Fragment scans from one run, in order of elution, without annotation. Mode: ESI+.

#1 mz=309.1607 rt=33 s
| m/z | rel. int. |
|---|---|
| 129.0261 | 15 |
| 151.0396 | 12 |
| 169.0506 | 7 |
| 173.0532 | 11 |
| 181.0493 | 94 |
| 182.0520 | 9 |
| 220.0367 | 8 |
| 225.0763 | 84 |
| 226.0809 | 10 |
| 231.0657 | 52 |
| 232.0675 | 9 |
| 242.0565 | 12 |
| 259.0645 | 6 |
| 260.0685 | 19 |
| 263.0694 | 5 |
| 274.0506 | 6 |
| 275.0917 | 100 |
| 276.0956 | 13 |

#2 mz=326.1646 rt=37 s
| m/z | rel. int. |
|---|---|
| 107.0490 | 25 |
| 126.0565 | 5 |
| 136.0579 | 9 |
| 137.0709 | 4 |
| 148.0616 | 42 |
| 149.0657 | 8 |
| 157.0701 | 5 |
| 175.0890 | 4 |
| 185.0857 | 6 |
| 202.1062 | 12 |
| 203.0932 | 5 |
| 219.1075 | 5 |
| 220.1199 | 100 |
| 221.1236 | 11 |
| 258.0051 | 5 |
| 268.8650 | 4 |
| 271.0624 | 4 |
| 326.1632 | 13 |

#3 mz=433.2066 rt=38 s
| m/z | rel. int. |
|---|---|
| 86.0961 | 4 |
| 121.0634 | 13 |
| 137.0820 | 7 |
| 149.0587 | 4 |
| 150.0901 | 4 |
| 166.0915 | 4 |
| 191.0294 | 4 |
| 201.0580 | 4 |
| 202.1074 | 4 |
| 210.1350 | 4 |
| 231.9817 | 5 |
| 233.9875 | 5 |
| 254.1455 | 5 |
| 266.1310 | 4 |
| 270.0553 | 4 |
| 305.1830 | 4 |
| 339.2250 | 6 |
| 433.2037 | 100 |

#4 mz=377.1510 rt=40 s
| m/z | rel. int. |
|---|---|
| 120.0760 | 4 |
| 144.0807 | 7 |
| 162.0517 | 4 |
| 172.0909 | 16 |
| 198.0641 | 13 |
| 200.0825 | 8 |
| 216.0789 | 20 |
| 217.0773 | 4 |
| 233.0876 | 4 |
| 243.0888 | 100 |
| 244.0915 | 13 |
| 247.1061 | 4 |
| 247.9296 | 6 |
| 283.0958 | 4 |
| 335.1711 | 7 |
| 341.1239 | 4 |
| 355.1977 | 4 |
| 377.1488 | 12 |

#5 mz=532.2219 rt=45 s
| m/z | rel. int. |
|---|---|
| 143.0359 | 4 |
| 231.0660 | 9 |
| 237.0899 | 7 |
| 261.0879 | 4 |
| 265.0849 | 6 |
| 266.0887 | 5 |
| 275.0902 | 17 |
| 276.0961 | 4 |
| 293.0836 | 11 |
| 297.1140 | 5 |
| 319.0807 | 7 |
| 325.1081 | 9 |
| 342.1059 | 7 |
| 357.1334 | 5 |
| 473.0811 | 6 |
| 473.1427 | 100 |
| 474.1441 | 25 |
| 532.2238 | 15 |

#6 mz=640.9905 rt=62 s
| m/z | rel. int. |
|---|---|
| 139.0414 | 6 |
| 215.0638 | 5 |
| 268.9739 | 5 |
| 311.0883 | 8 |
| 395.9470 | 5 |
| 413.9698 | 5 |
| 455.9861 | 7 |
| 518.0063 | 11 |
| 540.0049 | 5 |
| 562.0225 | 8 |
| 581.9699 | 6 |
| 582.0188 | 20 |
| 601.9034 | 7 |
| 601.9486 | 5 |
| 602.0213 | 100 |
| 603.0309 | 26 |
| 617.9414 | 5 |
| 619.9739 | 6 |

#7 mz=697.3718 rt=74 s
| m/z | rel. int. |
|---|---|
| 111.0452 | 21 |
| 131.9797 | 27 |
| 133.0865 | 30 |
| 137.0150 | 21 |
| 176.1186 | 22 |
| 280.0532 | 22 |
| 285.0602 | 28 |
| 320.9918 | 24 |
| 334.8950 | 23 |
| 335.1743 | 30 |
| 336.0836 | 21 |
| 339.2031 | 24 |
| 363.1239 | 26 |
| 386.9215 | 22 |
| 481.1724 | 23 |
| 562.0024 | 26 |
| 622.0447 | 100 |
| 695.2652 | 22 |

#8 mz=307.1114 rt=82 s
| m/z | rel. int. |
|---|---|
| 142.0702 | 5 |
| 144.0853 | 3 |
| 146.0650 | 3 |
| 167.0627 | 5 |
| 233.1106 | 5 |
| 261.1030 | 100 |
| 262.1038 | 19 |
| 307.1089 | 25 |

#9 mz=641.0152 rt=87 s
| m/z | rel. int. |
|---|---|
| 175.0824 | 6 |
| 212.0846 | 5 |
| 300.9883 | 6 |
| 383.1683 | 5 |
| 393.9698 | 6 |
| 413.9711 | 6 |
| 415.9891 | 5 |
| 455.9966 | 8 |
| 477.9944 | 5 |
| 518.0146 | 11 |
| 519.0087 | 5 |
| 519.9973 | 5 |
| 542.0086 | 5 |
| 582.0162 | 8 |
| 601.9124 | 5 |
| 602.0236 | 100 |
| 603.0181 | 15 |
| 637.9887 | 9 |

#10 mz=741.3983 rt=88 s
| m/z | rel. int. |
|---|---|
| 126.0923 | 3 |
| 127.0398 | 3 |
| 151.0385 | 3 |
| 226.1139 | 3 |
| 228.1327 | 3 |
| 268.8914 | 3 |
| 275.1436 | 3 |
| 292.1068 | 3 |
| 298.8163 | 3 |
| 399.2275 | 3 |
| 413.9792 | 4 |
| 423.0340 | 3 |
| 483.0582 | 3 |
| 510.1486 | 3 |
| 558.0177 | 3 |
| 602.0074 | 3 |
| 622.0418 | 4 |
| 741.3884 | 100 |

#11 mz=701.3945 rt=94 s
| m/z | rel. int. |
|---|---|
| 162.0669 | 2 |
| 171.1029 | 2 |
| 213.1225 | 2 |
| 263.1385 | 4 |
| 286.0834 | 2 |
| 288.9283 | 2 |
| 369.7530 | 3 |
| 373.1259 | 3 |
| 394.0291 | 3 |
| 405.8766 | 2 |
| 406.9996 | 2 |
| 551.0865 | 3 |
| 602.0225 | 4 |
| 622.0582 | 5 |
| 644.0180 | 15 |
| 645.0456 | 3 |
| 671.7047 | 3 |
| 701.3927 | 100 |

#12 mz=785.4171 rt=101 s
| m/z | rel. int. |
|---|---|
| 153.0605 | 4 |
| 164.0574 | 4 |
| 250.1178 | 4 |
| 260.0651 | 4 |
| 327.0810 | 5 |
| 328.0323 | 6 |
| 336.1487 | 5 |
| 343.0799 | 8 |
| 436.4423 | 5 |
| 441.1449 | 6 |
| 477.6706 | 4 |
| 622.0181 | 7 |
| 785.4176 | 100 |

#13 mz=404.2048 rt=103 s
| m/z | rel. int. |
|---|---|
| 117.9646 | 22 |
| 118.9685 | 26 |
| 133.9755 | 32 |
| 164.0747 | 22 |
| 173.0683 | 35 |
| 186.0944 | 24 |
| 193.0716 | 100 |
| 233.0887 | 22 |
| 247.9367 | 42 |
| 261.1093 | 45 |
| 284.1240 | 26 |
| 298.1377 | 27 |
| 325.2198 | 24 |
| 335.1034 | 37 |
| 336.1020 | 25 |
| 339.2239 | 34 |
| 341.2467 | 23 |
| 404.2077 | 27 |

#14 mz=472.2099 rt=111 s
| m/z | rel. int. |
|---|---|
| 110.0724 | 18 |
| 120.0770 | 5 |
| 129.1036 | 5 |
| 178.0975 | 63 |
| 179.1066 | 5 |
| 179.8866 | 4 |
| 184.1099 | 5 |
| 185.1100 | 6 |
| 196.1082 | 100 |
| 197.1080 | 8 |
| 220.1132 | 4 |
| 256.1325 | 4 |
| 321.0404 | 4 |
| 321.2104 | 4 |
| 334.1427 | 6 |
| 375.8446 | 4 |
| 454.2206 | 6 |
| 472.2067 | 12 |

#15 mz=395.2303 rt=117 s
| m/z | rel. int. |
|---|---|
| 126.0925 | 5 |
| 133.0844 | 11 |
| 150.0906 | 9 |
| 171.0430 | 6 |
| 198.0931 | 9 |
| 212.1027 | 10 |
| 243.1113 | 5 |
| 255.1244 | 6 |
| 267.9384 | 5 |
| 268.1389 | 8 |
| 272.1280 | 100 |
| 273.1289 | 8 |
| 279.0916 | 7 |
| 303.1803 | 7 |
| 318.0801 | 6 |
| 331.2231 | 5 |
| 333.2455 | 5 |
| 337.0916 | 6 |

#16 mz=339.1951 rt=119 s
| m/z | rel. int. |
|---|---|
| 136.0760 | 51 |
| 137.0775 | 6 |
| 164.0708 | 100 |
| 165.0746 | 14 |
| 182.0804 | 7 |

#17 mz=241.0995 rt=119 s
| m/z | rel. int. |
|---|---|
| 103.0562 | 4 |
| 130.0690 | 5 |
| 136.9032 | 3 |
| 153.0605 | 3 |
| 154.0666 | 33 |
| 155.0664 | 11 |
| 180.0745 | 4 |
| 181.0754 | 100 |
| 182.0793 | 18 |
| 199.0859 | 77 |
| 200.0898 | 17 |
| 209.0747 | 3 |
| 215.0643 | 4 |

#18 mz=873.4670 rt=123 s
| m/z | rel. int. |
|---|---|
| 167.0411 | 6 |
| 221.0798 | 6 |
| 249.1076 | 5 |
| 289.1554 | 6 |
| 290.0793 | 6 |
| 296.1874 | 6 |
| 323.1173 | 6 |
| 335.1673 | 6 |
| 395.1487 | 9 |
| 431.1370 | 6 |
| 456.1862 | 6 |
| 500.9645 | 6 |
| 619.2853 | 6 |
| 622.0378 | 14 |
| 635.0989 | 6 |
| 725.5626 | 6 |
| 821.9271 | 5 |
| 873.4633 | 100 |

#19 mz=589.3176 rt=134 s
| m/z | rel. int. |
|---|---|
| 109.0282 | 7 |
| 111.0459 | 10 |
| 126.0926 | 7 |
| 133.0863 | 7 |
| 155.0792 | 7 |
| 207.0551 | 11 |
| 217.1242 | 11 |
| 233.0481 | 8 |
| 261.1314 | 12 |
| 305.1686 | 12 |
| 331.1746 | 11 |
| 349.1933 | 10 |
| 393.2077 | 17 |
| 558.0200 | 14 |
| 586.0586 | 9 |
| 586.2549 | 7 |
| 586.8074 | 19 |
| 589.3124 | 100 |

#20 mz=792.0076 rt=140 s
| m/z | rel. int. |
|---|---|
| 110.0705 | 32 |
| 155.0834 | 16 |
| 185.0948 | 8 |
| 213.0887 | 13 |
| 235.1221 | 8 |
| 263.1404 | 100 |
| 264.1414 | 27 |
| 280.1445 | 9 |
| 310.1397 | 26 |
| 311.1398 | 18 |
| 421.1844 | 11 |
| 443.2009 | 9 |
| 464.2122 | 18 |
| 492.2221 | 10 |
| 577.2728 | 9 |
| 655.2868 | 9 |
| 711.9261 | 8 |
| 729.9360 | 9 |

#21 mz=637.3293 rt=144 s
| m/z | rel. int. |
|---|---|
| 343.1635 | 40 |
| 344.1721 | 100 |
| 345.1770 | 23 |
| 346.1758 | 4 |
| 469.2534 | 18 |
| 470.2632 | 6 |
| 512.2408 | 14 |
| 513.2440 | 4 |
| 637.3233 | 23 |

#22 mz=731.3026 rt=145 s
| m/z | rel. int. |
|---|---|
| 107.0509 | 10 |
| 108.0529 | 4 |
| 130.0621 | 12 |
| 163.0413 | 7 |
| 188.0709 | 27 |
| 200.0800 | 5 |
| 205.0977 | 6 |
| 219.1495 | 6 |
| 236.1119 | 5 |
| 294.1125 | 100 |
| 295.1114 | 11 |
| 311.0928 | 5 |
| 311.1343 | 18 |
| 400.1564 | 14 |
| 401.1508 | 11 |
| 417.1837 | 14 |
| 418.1814 | 11 |
| 419.1383 | 5 |

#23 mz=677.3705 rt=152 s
| m/z | rel. int. |
|---|---|
| 111.0478 | 7 |
| 133.0847 | 10 |
| 177.1125 | 8 |
| 229.0513 | 7 |
| 243.1242 | 5 |
| 261.1307 | 13 |
| 305.1587 | 9 |
| 349.1812 | 9 |
| 393.2097 | 11 |
| 437.2397 | 10 |
| 438.2316 | 6 |
| 481.2606 | 20 |
| 482.2683 | 5 |
| 525.2863 | 5 |
| 674.3602 | 11 |
| 674.8568 | 13 |
| 675.3584 | 10 |
| 677.3682 | 100 |

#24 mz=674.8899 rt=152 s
| m/z | rel. int. |
|---|---|
| 111.0428 | 30 |
| 133.0871 | 75 |
| 136.0736 | 33 |
| 155.0664 | 34 |
| 173.0807 | 31 |
| 177.1127 | 66 |
| 217.1058 | 36 |
| 261.1288 | 38 |
| 305.1625 | 72 |
| 349.1838 | 49 |
| 393.2142 | 100 |
| 437.2368 | 76 |
| 444.5200 | 36 |
| 481.2615 | 83 |
| 501.9919 | 28 |
| 525.2932 | 64 |
| 569.3166 | 36 |
| 602.0253 | 49 |

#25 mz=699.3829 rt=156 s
| m/z | rel. int. |
|---|---|
| 133.0839 | 11 |
| 177.1145 | 7 |
| 243.1236 | 6 |
| 261.1291 | 10 |
| 287.1429 | 7 |
| 305.1626 | 12 |
| 349.1794 | 8 |
| 393.2143 | 11 |
| 437.2404 | 9 |
| 481.2625 | 23 |
| 525.2876 | 12 |
| 569.3022 | 6 |
| 622.0133 | 7 |
| 696.3676 | 11 |
| 696.8730 | 12 |
| 697.3272 | 6 |
| 697.3750 | 7 |
| 699.3729 | 100 |

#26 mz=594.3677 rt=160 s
| m/z | rel. int. |
|---|---|
| 108.0817 | 8 |
| 121.0683 | 11 |
| 177.1016 | 12 |
| 179.1161 | 7 |
| 285.1621 | 9 |
| 292.1207 | 7 |
| 302.1865 | 9 |
| 344.1964 | 81 |
| 345.1925 | 8 |
| 351.0904 | 8 |
| 452.1669 | 9 |
| 460.1368 | 16 |
| 469.2797 | 100 |
| 470.2839 | 22 |
| 471.2823 | 7 |
| 533.1828 | 50 |
| 534.1943 | 25 |
| 594.3645 | 53 |

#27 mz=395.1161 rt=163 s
| m/z | rel. int. |
|---|---|
| 133.0625 | 3 |
| 229.0506 | 4 |
| 245.0455 | 24 |
| 246.0484 | 5 |
| 257.0454 | 100 |
| 258.0462 | 14 |
| 258.0750 | 4 |
| 269.0479 | 3 |
| 377.1040 | 24 |
| 378.1046 | 7 |
| 395.1121 | 4 |

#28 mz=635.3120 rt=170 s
| m/z | rel. int. |
|---|---|
| 129.1011 | 4 |
| 191.0082 | 4 |
| 242.0878 | 5 |
| 253.1020 | 4 |
| 255.2085 | 5 |
| 256.2073 | 6 |
| 271.1234 | 4 |
| 303.1736 | 4 |
| 338.1656 | 4 |
| 343.1287 | 36 |
| 344.1294 | 7 |
| 360.1176 | 4 |
| 510.2256 | 100 |
| 511.2222 | 35 |
| 512.2292 | 7 |
| 576.3837 | 4 |
| 622.0203 | 4 |
| 635.3076 | 24 |

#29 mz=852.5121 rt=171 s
| m/z | rel. int. |
|---|---|
| 126.0961 | 1 |
| 168.0916 | 1 |
| 602.2926 | 1 |
| 622.0553 | 1 |
| 850.4850 | 1 |
| 852.5080 | 100 |

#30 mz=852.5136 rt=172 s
| m/z | rel. int. |
|---|---|
| 852.2817 | 1 |
| 852.3789 | 4 |
| 852.5088 | 100 |

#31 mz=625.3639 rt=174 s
| m/z | rel. int. |
|---|---|
| 344.1726 | 8 |
| 393.9711 | 5 |
| 455.9875 | 4 |
| 468.2505 | 15 |
| 469.2542 | 5 |
| 475.9951 | 4 |
| 477.9904 | 6 |
| 540.0065 | 16 |
| 541.0117 | 5 |
| 558.0185 | 5 |
| 593.3346 | 7 |
| 594.3364 | 4 |
| 622.0301 | 100 |
| 623.0330 | 30 |

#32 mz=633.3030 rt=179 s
| m/z | rel. int. |
|---|---|
| 180.1035 | 8 |
| 345.1846 | 17 |
| 346.1830 | 7 |
| 383.1285 | 42 |
| 384.1338 | 9 |
| 401.1397 | 93 |
| 402.1478 | 16 |
| 424.1565 | 6 |
| 470.2642 | 25 |
| 471.2694 | 12 |
| 508.2111 | 100 |
| 509.2160 | 26 |
| 510.2382 | 6 |
| 526.2235 | 16 |
| 595.3495 | 30 |
| 596.3522 | 9 |
| 622.0299 | 15 |
| 633.2947 | 56 |

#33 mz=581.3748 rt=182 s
| m/z | rel. int. |
|---|---|
| 152.1077 | 13 |
| 178.1143 | 4 |
| 180.1038 | 11 |
| 259.1360 | 4 |
| 289.1846 | 4 |
| 303.1754 | 4 |
| 330.1983 | 3 |
| 331.2000 | 56 |
| 331.2485 | 3 |
| 332.2034 | 8 |
| 351.1216 | 3 |
| 412.0911 | 3 |
| 456.2848 | 100 |
| 457.2905 | 45 |
| 458.2910 | 6 |
| 546.2088 | 3 |
| 579.3486 | 5 |
| 581.3687 | 59 |

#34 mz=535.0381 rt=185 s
| m/z | rel. int. |
|---|---|
| 147.1174 | 5 |
| 188.0757 | 30 |
| 201.9584 | 7 |
| 278.9862 | 7 |
| 289.8934 | 6 |
| 293.9595 | 12 |
| 294.9686 | 8 |
| 300.9999 | 5 |
| 301.9793 | 13 |
| 302.9897 | 100 |
| 303.9931 | 22 |
| 304.9850 | 9 |
| 319.9919 | 11 |
| 347.9760 | 10 |
| 348.9765 | 73 |
| 349.9773 | 6 |
| 350.9815 | 7 |
| 366.9855 | 8 |

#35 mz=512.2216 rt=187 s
| m/z | rel. int. |
|---|---|
| 107.0488 | 7 |
| 126.0925 | 5 |
| 173.1406 | 6 |
| 180.1058 | 5 |
| 236.1137 | 5 |
| 250.1207 | 11 |
| 261.0998 | 9 |
| 287.1469 | 6 |
| 303.1684 | 5 |
| 367.1433 | 100 |
| 368.1492 | 33 |
| 369.1482 | 7 |
| 386.1394 | 5 |
| 395.1389 | 24 |
| 396.1468 | 7 |
| 413.1459 | 6 |
| 466.1924 | 6 |
| 512.2144 | 59 |

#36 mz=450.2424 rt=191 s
| m/z | rel. int. |
|---|---|
| 126.0912 | 3 |
| 128.0716 | 4 |
| 250.1102 | 4 |
| 251.1162 | 5 |
| 273.2216 | 5 |
| 310.1298 | 9 |
| 325.1555 | 100 |
| 326.1572 | 21 |
| 429.3260 | 5 |
| 430.3313 | 31 |
| 431.3344 | 12 |
| 450.2404 | 4 |

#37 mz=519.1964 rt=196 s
| m/z | rel. int. |
|---|---|
| 107.0513 | 7 |
| 180.1059 | 3 |
| 205.0515 | 3 |
| 248.0894 | 3 |
| 252.1003 | 3 |
| 261.1078 | 4 |
| 301.1528 | 3 |
| 354.1503 | 3 |
| 367.1431 | 7 |
| 368.1449 | 3 |
| 374.1915 | 3 |
| 380.1601 | 2 |
| 400.1597 | 5 |
| 413.1405 | 2 |
| 414.1627 | 2 |
| 473.1864 | 34 |
| 474.1918 | 8 |
| 519.1902 | 100 |

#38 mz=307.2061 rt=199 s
| m/z | rel. int. |
|---|---|
| 108.0814 | 4 |
| 119.0831 | 3 |
| 122.0966 | 64 |
| 123.1010 | 8 |
| 126.0897 | 6 |
| 136.1125 | 5 |
| 164.1088 | 14 |
| 165.0869 | 3 |
| 180.0998 | 9 |
| 182.1175 | 100 |
| 183.1209 | 10 |
| 184.1239 | 4 |
| 247.1794 | 20 |

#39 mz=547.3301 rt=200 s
| m/z | rel. int. |
|---|---|
| 180.1032 | 5 |
| 225.1419 | 4 |
| 255.1500 | 4 |
| 271.1456 | 10 |
| 272.1511 | 33 |
| 273.1545 | 7 |
| 297.1599 | 33 |
| 298.1673 | 100 |
| 299.1717 | 23 |
| 300.1772 | 6 |
| 420.2275 | 5 |
| 422.2442 | 64 |
| 423.2469 | 24 |
| 424.2541 | 5 |
| 547.3269 | 38 |

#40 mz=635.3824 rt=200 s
| m/z | rel. int. |
|---|---|
| 120.0792 | 11 |
| 124.0725 | 8 |
| 168.0999 | 8 |
| 180.0831 | 7 |
| 191.0487 | 7 |
| 215.0926 | 7 |
| 267.1671 | 7 |
| 293.1924 | 7 |
| 300.1840 | 8 |
| 311.1191 | 7 |
| 329.1821 | 100 |
| 330.1878 | 35 |
| 335.0587 | 7 |
| 359.1426 | 7 |
| 599.2467 | 7 |
| 606.2429 | 7 |
| 617.3532 | 8 |
| 633.1852 | 7 |

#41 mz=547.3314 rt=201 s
| m/z | rel. int. |
|---|---|
| 225.1389 | 3 |
| 239.1528 | 3 |
| 271.1449 | 7 |
| 272.1515 | 31 |
| 273.1526 | 6 |
| 283.1458 | 4 |
| 297.1596 | 33 |
| 298.1678 | 100 |
| 299.1744 | 18 |
| 422.2445 | 46 |
| 423.2470 | 19 |
| 424.2490 | 4 |
| 547.3266 | 27 |

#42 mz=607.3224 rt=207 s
| m/z | rel. int. |
|---|---|
| 163.0353 | 9 |
| 164.0698 | 13 |
| 168.0886 | 7 |
| 168.1066 | 8 |
| 180.1021 | 100 |
| 181.1026 | 18 |
| 243.0475 | 8 |
| 284.1235 | 7 |
| 287.1394 | 10 |
| 297.1379 | 8 |
| 303.1710 | 19 |
| 343.1613 | 8 |
| 357.1870 | 16 |
| 358.1406 | 8 |
| 358.1900 | 44 |
| 359.1439 | 7 |
| 482.2614 | 7 |
| 485.2384 | 8 |

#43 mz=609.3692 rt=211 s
| m/z | rel. int. |
|---|---|
| 126.0924 | 6 |
| 166.0873 | 5 |
| 172.0978 | 4 |
| 180.1007 | 32 |
| 259.1821 | 4 |
| 301.1519 | 4 |
| 304.1942 | 5 |
| 311.1378 | 4 |
| 359.1966 | 66 |
| 360.1998 | 13 |
| 361.2062 | 5 |
| 482.1416 | 11 |
| 484.2045 | 9 |
| 484.2832 | 100 |
| 485.2858 | 35 |
| 486.2682 | 4 |
| 607.2170 | 4 |
| 609.3687 | 51 |

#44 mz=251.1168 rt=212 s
| m/z | rel. int. |
|---|---|
| 107.0358 | 4 |
| 134.0467 | 32 |
| 135.0503 | 6 |
| 149.9997 | 3 |
| 152.0593 | 4 |
| 165.0242 | 18 |
| 167.0262 | 4 |
| 182.0502 | 100 |
| 183.0505 | 10 |
| 184.0469 | 4 |
| 194.0485 | 6 |

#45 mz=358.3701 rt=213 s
| m/z | rel. int. |
|---|---|
| 95.0908 | 7 |
| 102.0651 | 6 |
| 106.9784 | 5 |
| 107.0691 | 6 |
| 133.0690 | 6 |
| 134.9951 | 6 |
| 155.0940 | 6 |
| 184.2036 | 14 |
| 193.0541 | 5 |
| 202.0205 | 5 |
| 202.2062 | 8 |
| 203.2224 | 7 |
| 207.0856 | 6 |
| 253.1393 | 7 |
| 293.0059 | 5 |
| 309.1289 | 7 |
| 337.2041 | 7 |
| 358.3706 | 100 |

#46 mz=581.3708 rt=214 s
| m/z | rel. int. |
|---|---|
| 298.1696 | 14 |
| 299.1750 | 25 |
| 300.1825 | 9 |
| 316.1221 | 9 |
| 329.1877 | 6 |
| 350.2262 | 14 |
| 394.2090 | 9 |
| 422.2451 | 100 |
| 423.1978 | 10 |
| 423.2526 | 68 |
| 424.2564 | 63 |
| 425.2635 | 25 |
| 436.1698 | 23 |
| 437.1839 | 8 |
| 547.3279 | 23 |
| 548.3286 | 8 |
| 549.3422 | 25 |
| 550.3507 | 6 |

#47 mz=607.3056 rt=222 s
| m/z | rel. int. |
|---|---|
| 148.0738 | 21 |
| 166.0838 | 16 |
| 180.1047 | 11 |
| 315.0519 | 22 |
| 316.0522 | 8 |
| 321.1563 | 37 |
| 322.1652 | 57 |
| 323.1742 | 32 |
| 327.1721 | 8 |
| 446.2472 | 60 |
| 447.2512 | 43 |
| 448.2558 | 46 |
| 449.2555 | 10 |
| 480.1266 | 48 |
| 481.1335 | 19 |
| 571.3231 | 100 |
| 572.3346 | 44 |
| 587.2711 | 8 |

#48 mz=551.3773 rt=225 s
| m/z | rel. int. |
|---|---|
| 126.0921 | 3 |
| 299.1757 | 27 |
| 300.1828 | 70 |
| 301.1897 | 77 |
| 302.1937 | 15 |
| 424.2590 | 5 |
| 425.2671 | 8 |
| 426.2753 | 100 |
| 427.2787 | 29 |
| 428.2803 | 5 |
| 549.3431 | 8 |

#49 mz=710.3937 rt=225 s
| m/z | rel. int. |
|---|---|
| 189.0562 | 6 |
| 331.1669 | 15 |
| 343.1670 | 100 |
| 344.1696 | 27 |
| 345.1675 | 8 |
| 346.1538 | 6 |
| 456.2477 | 26 |
| 457.2480 | 6 |
| 460.2190 | 9 |
| 468.2505 | 21 |
| 469.2513 | 9 |
| 570.1738 | 6 |
| 584.3034 | 9 |
| 585.2352 | 9 |
| 585.3055 | 90 |
| 586.3036 | 29 |
| 708.3695 | 6 |
| 710.3882 | 16 |

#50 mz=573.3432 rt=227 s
| m/z | rel. int. |
|---|---|
| 148.0747 | 13 |
| 192.1071 | 10 |
| 208.0990 | 19 |
| 269.1630 | 12 |
| 323.1738 | 76 |
| 324.1710 | 19 |
| 326.1409 | 10 |
| 333.1089 | 12 |
| 354.1309 | 33 |
| 361.1045 | 21 |
| 389.1027 | 11 |
| 404.2660 | 18 |
| 448.2586 | 100 |
| 449.2619 | 34 |
| 490.1829 | 19 |
| 529.3527 | 12 |
| 571.3302 | 10 |
| 573.3406 | 51 |

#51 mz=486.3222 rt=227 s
| m/z | rel. int. |
|---|---|
| 121.0629 | 9 |
| 147.1177 | 6 |
| 159.1193 | 5 |
| 161.1334 | 19 |
| 165.0967 | 6 |
| 178.1219 | 5 |
| 179.1089 | 6 |
| 255.2104 | 19 |
| 269.1893 | 12 |
| 273.2226 | 56 |
| 379.2682 | 6 |
| 383.2937 | 32 |
| 394.3128 | 9 |
| 412.3248 | 38 |
| 426.3045 | 8 |
| 430.3325 | 100 |
| 472.3456 | 16 |
| 486.3233 | 5 |

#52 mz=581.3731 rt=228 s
| m/z | rel. int. |
|---|---|
| 120.0822 | 6 |
| 168.1039 | 6 |
| 257.1640 | 13 |
| 285.1596 | 8 |
| 299.1741 | 31 |
| 300.1818 | 48 |
| 301.1863 | 11 |
| 329.1859 | 9 |
| 394.2130 | 9 |
| 408.2241 | 7 |
| 422.2436 | 58 |
| 423.2493 | 42 |
| 424.2597 | 100 |
| 425.2645 | 23 |
| 547.3322 | 8 |
| 548.3345 | 6 |
| 549.3464 | 41 |
| 550.3486 | 17 |

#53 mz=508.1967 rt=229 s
| m/z | rel. int. |
|---|---|
| 119.0833 | 5 |
| 133.0653 | 56 |
| 134.0654 | 7 |
| 153.0524 | 10 |
| 161.1347 | 6 |
| 165.0550 | 100 |
| 166.0599 | 7 |
| 180.1018 | 5 |
| 188.0722 | 5 |
| 211.1524 | 5 |
| 232.0729 | 5 |
| 285.1115 | 62 |
| 286.1183 | 8 |
| 303.1225 | 22 |
| 304.1252 | 8 |
| 430.3376 | 7 |
| 446.3224 | 5 |
| 452.3136 | 5 |

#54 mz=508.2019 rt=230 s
| m/z | rel. int. |
|---|---|
| 103.0575 | 7 |
| 133.0646 | 49 |
| 134.0713 | 10 |
| 153.0527 | 12 |
| 154.0618 | 8 |
| 165.0538 | 100 |
| 166.0618 | 8 |
| 180.1032 | 14 |
| 188.0694 | 10 |
| 232.1010 | 13 |
| 285.1110 | 67 |
| 286.1162 | 17 |
| 303.1224 | 19 |
| 304.1271 | 10 |
| 391.3095 | 7 |
| 428.3072 | 19 |
| 446.3239 | 8 |
| 480.2783 | 10 |

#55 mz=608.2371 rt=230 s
| m/z | rel. int. |
|---|---|
| 168.1039 | 16 |
| 180.1006 | 7 |
| 293.1858 | 7 |
| 299.1390 | 11 |
| 301.1552 | 11 |
| 315.0503 | 100 |
| 316.0531 | 22 |
| 348.2065 | 6 |
| 392.1960 | 7 |
| 405.2031 | 5 |
| 406.2109 | 7 |
| 421.2410 | 8 |
| 464.2166 | 35 |
| 465.2253 | 27 |
| 466.2300 | 10 |
| 571.2901 | 4 |
| 589.2971 | 15 |
| 590.3125 | 6 |

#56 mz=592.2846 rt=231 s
| m/z | rel. int. |
|---|---|
| 180.1017 | 10 |
| 299.0561 | 13 |
| 299.1351 | 17 |
| 301.1479 | 7 |
| 412.3205 | 10 |
| 420.2352 | 9 |
| 421.2325 | 10 |
| 422.2456 | 7 |
| 430.3373 | 14 |
| 431.3445 | 8 |
| 452.3159 | 28 |
| 453.3269 | 7 |
| 466.1449 | 13 |
| 466.2362 | 37 |
| 467.2349 | 13 |
| 470.2654 | 9 |
| 512.3371 | 100 |
| 513.3420 | 27 |

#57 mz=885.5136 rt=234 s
| m/z | rel. int. |
|---|---|
| 136.0764 | 14 |
| 155.0660 | 9 |
| 271.1125 | 6 |
| 343.1658 | 25 |
| 380.1201 | 5 |
| 468.2463 | 11 |
| 469.2454 | 6 |
| 535.7740 | 6 |
| 581.3305 | 6 |
| 583.1126 | 5 |
| 593.3298 | 11 |
| 594.3268 | 7 |
| 760.4348 | 19 |
| 761.4320 | 8 |
| 762.4407 | 5 |
| 881.3495 | 6 |
| 883.5067 | 7 |
| 885.5137 | 100 |

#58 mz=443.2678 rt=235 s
| m/z | rel. int. |
|---|---|
| 112.0776 | 28 |
| 126.0925 | 57 |
| 139.0329 | 24 |
| 149.0658 | 28 |
| 165.0754 | 25 |
| 168.1042 | 28 |
| 180.1055 | 37 |
| 181.1030 | 29 |
| 205.1091 | 37 |
| 217.0899 | 31 |
| 251.1380 | 35 |
| 271.2038 | 28 |
| 283.1461 | 26 |
| 285.1876 | 32 |
| 331.1557 | 26 |
| 343.1669 | 100 |
| 344.1694 | 60 |
| 440.2725 | 35 |

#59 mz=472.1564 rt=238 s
| m/z | rel. int. |
|---|---|
| 135.0813 | 5 |
| 158.8984 | 4 |
| 180.0916 | 5 |
| 192.0989 | 5 |
| 199.1497 | 7 |
| 213.1624 | 4 |
| 235.0886 | 6 |
| 263.0394 | 7 |
| 263.0837 | 100 |
| 264.0868 | 23 |
| 281.0929 | 49 |
| 282.0994 | 5 |
| 291.0775 | 6 |
| 309.0850 | 24 |
| 310.0870 | 8 |
| 318.1073 | 5 |
| 352.0768 | 5 |
| 472.1531 | 6 |

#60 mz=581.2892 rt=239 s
| m/z | rel. int. |
|---|---|
| 133.0670 | 14 |
| 151.0398 | 25 |
| 255.1492 | 48 |
| 256.1516 | 8 |
| 259.1814 | 9 |
| 271.0968 | 40 |
| 272.1010 | 10 |
| 289.1064 | 11 |
| 315.1698 | 18 |
| 329.1857 | 76 |
| 330.1886 | 21 |
| 422.2444 | 100 |
| 423.2473 | 39 |
| 455.2777 | 32 |
| 456.2811 | 12 |
| 547.3276 | 32 |
| 548.3311 | 11 |
| 579.2605 | 8 |

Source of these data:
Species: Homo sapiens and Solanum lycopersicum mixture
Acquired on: maXis
This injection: serum percent: 25; extract: 70/30 methanol/water, SPE Oasis HLB; material: mixture of human serum (NIST SRM 1950), human fecal extracts and tomato seedling extract
Study: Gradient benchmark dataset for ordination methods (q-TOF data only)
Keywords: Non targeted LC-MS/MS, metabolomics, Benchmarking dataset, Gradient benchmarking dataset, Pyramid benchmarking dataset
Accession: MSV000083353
